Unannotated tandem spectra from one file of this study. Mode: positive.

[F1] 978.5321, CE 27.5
71.074=4;
86.097=31;
98.984=4;
104.107=3;
125.000=21;
184.073=100;
978.532=14

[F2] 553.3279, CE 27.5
81.070=2;
93.071=1;
129.069=1;
147.116=1;
157.978=1;
229.738=1;
242.143=1;
553.329=100

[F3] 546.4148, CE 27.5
67.055=10;
69.070=9;
91.055=10;
95.086=14;
105.070=15;
109.101=11;
151.857=9;
230.152=12;
245.907=10;
257.855=9;
313.272=18;
357.366=11;
546.414=100

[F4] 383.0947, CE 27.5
141.029=1;
296.102=1;
378.227=1;
383.095=100

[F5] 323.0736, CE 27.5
70.129=9;
71.550=2;
99.466=2;
139.132=2;
176.924=2;
323.074=100

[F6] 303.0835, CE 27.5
69.034=10;
71.050=9;
85.029=14;
119.019=17;
131.019=7;
140.034=9;
141.037=8;
141.066=6;
156.974=7;
174.984=7;
198.985=13;
213.001=12;
226.032=6;
303.082=100

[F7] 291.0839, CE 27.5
66.069=4;
70.066=5;
85.029=5;
119.019=10;
121.016=5;
128.070=4;
139.863=4;
145.035=5;
148.186=4;
157.035=6;
194.179=4;
223.066=7;
291.083=100

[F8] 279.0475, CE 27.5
65.906=3;
68.003=3;
279.048=100

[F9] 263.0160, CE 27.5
60.365=11;
70.223=10;
70.604=9;
71.216=24;
143.020=15;
161.029=19;
263.016=100

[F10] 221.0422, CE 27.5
52.799=8;
71.525=19;
88.291=9;
149.431=10;
175.604=9;
177.890=10;
221.042=100

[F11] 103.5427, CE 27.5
71.030=30;
72.029=3;
80.035=51;
81.034=9;
82.014=23;
83.015=2;
84.012=2;
89.040=5;
100.025=100;
101.009=4;
101.026=12;
102.022=11
